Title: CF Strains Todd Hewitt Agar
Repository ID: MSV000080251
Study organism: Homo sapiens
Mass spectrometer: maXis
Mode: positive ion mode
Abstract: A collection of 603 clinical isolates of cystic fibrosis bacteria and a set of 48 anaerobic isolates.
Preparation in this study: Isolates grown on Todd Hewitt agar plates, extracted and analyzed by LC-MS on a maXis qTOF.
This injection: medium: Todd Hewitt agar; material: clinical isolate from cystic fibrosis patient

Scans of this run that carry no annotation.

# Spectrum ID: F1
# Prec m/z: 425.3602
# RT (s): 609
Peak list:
117.0727|4
184.8877|3
189.0028|3
192.1037|3
209.0859|3
224.0266|4
311.1512|3
337.0566|3
423.3360|3
425.3592|100

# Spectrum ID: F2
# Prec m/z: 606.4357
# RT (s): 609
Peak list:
258.1486|9
276.1603|17
304.1596|11
322.1666|100
323.1708|15
434.2918|17
546.4748|7
603.4123|17
604.4129|8
606.4377|9

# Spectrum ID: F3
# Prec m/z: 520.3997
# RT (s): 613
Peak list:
190.1233|14
191.1058|29
209.1134|14
232.1350|12
250.1429|100
251.1486|11
278.1380|25
296.1458|20
408.2720|15
520.3959|39

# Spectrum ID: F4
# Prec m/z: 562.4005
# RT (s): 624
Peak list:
282.2802|18
307.1059|30
310.3094|19
363.1725|100
364.1791|17
419.2314|20
475.2889|19
559.3846|16
559.5223|28
560.3884|24

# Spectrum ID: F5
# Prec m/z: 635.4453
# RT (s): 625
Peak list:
106.0914|15
206.8925|16
307.1139|14
333.3186|15
409.1872|15
521.3911|14
522.3190|16
523.3243|26
633.4353|33
635.4484|100

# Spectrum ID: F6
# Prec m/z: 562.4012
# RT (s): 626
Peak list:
184.8906|29
282.2816|29
307.1103|45
310.3118|27
363.1716|100
364.1764|34
419.2328|59
475.2950|28
559.5173|34
560.3872|37

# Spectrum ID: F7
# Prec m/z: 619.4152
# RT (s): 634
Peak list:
162.9932|14
196.0998|17
216.9216|14
242.8412|14
337.2350|14
507.2868|17
580.4022|14
594.3981|15
617.4912|14
619.4145|100

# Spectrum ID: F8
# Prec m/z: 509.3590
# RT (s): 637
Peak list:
176.0723|20
184.8911|23
254.2607|19
283.1812|19
294.7410|21
329.1679|31
397.2284|20
469.3311|31
471.3287|27
509.3611|100

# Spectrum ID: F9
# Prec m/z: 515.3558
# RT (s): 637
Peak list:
184.8948|13
186.8942|12
243.0269|12
314.8256|12
363.7885|15
375.9302|12
475.3033|13
512.3954|15
513.3930|21
515.3537|100

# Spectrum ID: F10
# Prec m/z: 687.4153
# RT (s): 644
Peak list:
87.0445|15
188.1021|12
216.9181|16
237.0526|13
283.1753|14
438.4635|14
531.3250|15
623.4207|12
685.4329|23
687.4118|100

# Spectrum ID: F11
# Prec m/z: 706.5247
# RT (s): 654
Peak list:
200.9470|11
243.9460|10
244.1789|13
371.1597|12
418.2638|11
594.4019|15
595.4056|15
702.4219|10
702.5135|12
706.5175|100

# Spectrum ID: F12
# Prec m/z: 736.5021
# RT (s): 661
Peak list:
193.0867|24
226.9521|13
239.0910|17
240.0930|14
314.8855|13
369.2214|13
733.4875|48
734.3094|13
734.5111|23
736.5029|100

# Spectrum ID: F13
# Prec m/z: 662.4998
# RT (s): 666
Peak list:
110.1055|11
134.0416|11
218.9270|10
219.9548|11
226.9477|21
250.1895|13
430.7359|11
550.3783|16
551.3679|12
662.4979|100

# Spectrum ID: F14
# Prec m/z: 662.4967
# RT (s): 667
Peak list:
148.0344|15
158.9667|20
224.0535|16
295.2131|14
465.3460|17
538.2623|15
550.3734|33
551.3781|19
660.4703|25
662.4935|100

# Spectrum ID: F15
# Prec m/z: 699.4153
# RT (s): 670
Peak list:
177.1111|7
203.1698|6
226.9535|12
258.1595|7
539.7257|6
589.3063|10
618.3113|7
646.4492|7
679.4349|7
699.4178|100

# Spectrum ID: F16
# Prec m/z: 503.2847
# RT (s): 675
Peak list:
152.9213|14
161.0172|24
162.0459|20
184.8849|20
230.9903|14
357.2976|16
457.2803|36
458.2739|15
464.2065|14
503.2824|100

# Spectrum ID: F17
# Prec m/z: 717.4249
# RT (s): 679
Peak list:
135.0048|20
175.1347|22
275.1242|19
496.9238|18
497.2758|100
498.2863|52
588.4955|16
715.5318|20
715.6626|21
717.4297|43

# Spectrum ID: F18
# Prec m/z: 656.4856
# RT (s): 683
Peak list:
117.0895|14
159.9691|14
225.0653|17
226.9485|23
432.2323|16
477.3286|21
544.4050|14
545.3612|23
546.3737|24
656.4841|100

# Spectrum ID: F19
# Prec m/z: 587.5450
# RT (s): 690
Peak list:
90.9751|17
158.9617|20
216.9240|44
218.9177|12
226.9529|22
245.0797|13
265.2333|12
450.9926|13
462.3306|12
587.5448|100

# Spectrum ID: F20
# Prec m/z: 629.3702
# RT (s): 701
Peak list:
96.9188|13
146.0143|13
148.9329|13
292.2078|16
422.7592|18
515.0106|14
547.6694|13
591.3879|14
625.9060|23
629.3738|100

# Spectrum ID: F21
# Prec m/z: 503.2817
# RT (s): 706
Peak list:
82.9901|13
126.0284|13
141.1666|10
400.2348|12
447.4197|12
457.2861|41
458.2661|11
459.2965|11
482.0490|10
503.2814|100

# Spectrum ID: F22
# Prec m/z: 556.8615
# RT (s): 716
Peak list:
90.9791|39
185.1852|41
204.9784|42
207.8774|38
216.9211|90
218.9186|68
226.9517|100
312.8189|39
530.8299|45
554.3873|67

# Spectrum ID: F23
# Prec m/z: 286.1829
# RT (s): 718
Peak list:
70.8877|18
133.0532|14
146.0623|15
147.0659|26
163.0035|14
175.0632|100
186.0567|29
186.0924|15
187.0603|17
188.0681|25

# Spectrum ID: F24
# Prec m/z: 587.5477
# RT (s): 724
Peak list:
90.9964|15
134.0231|16
165.9283|18
218.9202|19
226.9529|26
270.9763|19
278.2134|21
529.4399|21
554.3345|16
587.5482|100

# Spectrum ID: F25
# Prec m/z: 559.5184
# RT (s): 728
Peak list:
158.9652|26
200.9562|14
216.9215|26
226.9525|27
258.1121|15
289.9501|15
296.9480|14
515.3213|17
516.3171|22
559.5193|100

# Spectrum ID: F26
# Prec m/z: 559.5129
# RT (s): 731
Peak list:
158.9624|16
162.0625|10
216.9206|11
218.9156|14
226.9488|24
226.9856|10
269.9835|10
285.8057|15
290.9334|11
559.5119|100

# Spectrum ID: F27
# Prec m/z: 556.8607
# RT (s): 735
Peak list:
87.0501|22
90.9754|24
200.9570|16
216.9227|27
226.9513|100
239.1538|19
352.7985|15
419.9971|17
554.4083|18
554.4380|16

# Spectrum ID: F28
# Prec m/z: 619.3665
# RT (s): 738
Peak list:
108.0889|19
135.0024|18
159.9946|20
183.0675|19
218.9177|45
302.8265|19
316.0687|18
426.2486|18
477.3430|17
619.3656|100

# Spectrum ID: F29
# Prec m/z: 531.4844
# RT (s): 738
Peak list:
90.9757|22
120.9850|17
132.9843|12
158.9644|61
164.9176|12
175.0451|13
226.9507|12
268.8589|14
466.3833|12
531.4864|100

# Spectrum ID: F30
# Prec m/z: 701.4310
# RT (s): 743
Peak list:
158.9625|23
200.1124|23
216.9206|25
226.9522|100
258.9167|18
303.2110|19
312.0319|18
412.8573|19
645.3715|26
701.4291|86

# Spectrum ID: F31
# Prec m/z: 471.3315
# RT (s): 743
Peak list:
104.9704|11
177.0606|11
188.1347|11
199.1266|11
216.9190|17
279.1353|14
281.0583|11
345.0524|11
469.3896|21
471.3295|100

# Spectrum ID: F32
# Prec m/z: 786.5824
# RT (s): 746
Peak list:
119.0921|18
125.0837|17
135.0044|18
176.0614|16
225.9908|16
226.9499|24
235.0999|17
260.9381|16
312.0355|21
786.5829|100

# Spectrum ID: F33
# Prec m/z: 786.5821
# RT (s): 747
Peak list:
158.9659|15
186.1245|13
203.1252|16
226.9523|17
279.0789|15
281.1073|12
297.0934|19
717.5606|12
784.5651|21
786.5783|100

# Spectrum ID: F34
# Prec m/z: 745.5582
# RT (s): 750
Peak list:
164.0279|11
226.9482|19
299.0161|12
336.9286|13
412.7681|16
423.1803|19
573.8075|14
633.4283|15
702.4316|11
745.5520|100

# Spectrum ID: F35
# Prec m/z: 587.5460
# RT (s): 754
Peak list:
90.9752|19
97.0989|11
158.9663|17
162.0494|10
176.0909|10
184.8821|11
216.9233|32
218.9407|11
460.3226|12
587.5443|100

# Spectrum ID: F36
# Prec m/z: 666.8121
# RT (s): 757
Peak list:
87.0518|41
124.0589|34
158.9624|65
200.9495|33
226.9517|100
301.1509|40
362.9238|43
490.8973|30
591.4011|31
592.4030|35

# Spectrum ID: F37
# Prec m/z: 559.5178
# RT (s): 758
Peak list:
158.9667|31
162.0523|22
172.0313|15
226.9550|25
339.3087|14
461.2638|13
515.3193|24
556.3384|14
557.4899|13
559.5156|100

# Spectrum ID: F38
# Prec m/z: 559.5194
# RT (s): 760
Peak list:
90.9776|14
134.0233|14
158.9640|36
162.0514|24
198.1495|14
216.9250|37
312.2895|15
515.3157|16
530.5527|15
559.5196|100

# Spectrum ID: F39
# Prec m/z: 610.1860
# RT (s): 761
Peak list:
149.0451|29
167.0558|20
221.0841|46
239.0957|35
285.0101|49
299.0643|34
355.0718|100
356.0696|43
357.0695|27
418.9969|29

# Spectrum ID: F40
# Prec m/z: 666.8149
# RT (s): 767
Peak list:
158.9635|29
200.1292|21
216.9219|28
226.9518|100
243.9487|20
330.1651|21
362.9261|47
378.9163|22
430.9147|37
664.4682|27

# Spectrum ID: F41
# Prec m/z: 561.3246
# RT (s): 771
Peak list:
105.0741|21
120.0030|20
121.1097|28
226.8767|21
226.9431|21
285.9244|19
342.3284|21
559.3788|100
559.5128|45
561.3234|81

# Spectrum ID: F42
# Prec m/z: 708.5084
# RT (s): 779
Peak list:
162.0502|22
226.9500|26
495.2608|73
551.3279|95
552.3321|50
607.3870|100
608.3894|33
663.4543|94
664.4520|53
705.5192|27

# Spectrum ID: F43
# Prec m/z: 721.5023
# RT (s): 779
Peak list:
158.9593|12
216.9167|8
226.9531|7
390.2635|9
390.8724|7
495.2689|11
551.3237|9
663.4419|12
685.4340|100
686.4379|8

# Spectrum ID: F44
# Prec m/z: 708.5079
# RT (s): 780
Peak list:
495.2636|47
496.2651|21
551.3254|80
552.3316|28
553.3331|13
607.3866|100
608.3914|37
663.4489|74
664.4497|28
665.4650|16

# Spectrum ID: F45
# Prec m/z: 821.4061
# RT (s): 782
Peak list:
156.1053|9
158.0938|16
227.9522|9
229.1544|9
352.8900|14
410.8527|9
685.4312|100
686.4370|44
687.4487|12
818.6146|9

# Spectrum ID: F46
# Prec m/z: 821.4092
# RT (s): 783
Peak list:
158.0958|6
161.0171|6
162.0991|6
216.9221|12
285.9783|6
685.4345|100
685.5122|7
686.4405|40
687.4377|14
726.4449|7

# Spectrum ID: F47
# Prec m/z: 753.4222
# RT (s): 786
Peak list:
551.3231|16
552.3234|18
607.3931|20
608.3957|13
663.4586|25
685.4337|100
686.4384|39
687.4434|34
691.9005|14
748.6719|13

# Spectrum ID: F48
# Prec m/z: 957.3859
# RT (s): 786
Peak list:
159.0081|10
165.0122|8
223.2446|8
226.9516|100
294.9389|20
297.3070|10
685.4338|42
686.4260|10
687.4525|8
753.4225|13

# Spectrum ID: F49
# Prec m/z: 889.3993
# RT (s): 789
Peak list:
135.0257|10
158.9652|58
159.9671|16
189.0929|11
226.9516|100
230.1412|28
231.1266|12
426.8402|11
631.9185|10
685.4372|28

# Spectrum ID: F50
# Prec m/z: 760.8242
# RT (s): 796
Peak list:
101.0712|20
158.9669|15
195.0016|19
216.9280|17
226.9489|100
321.9348|13
352.8949|29
354.8964|22
420.8834|17
491.9517|13
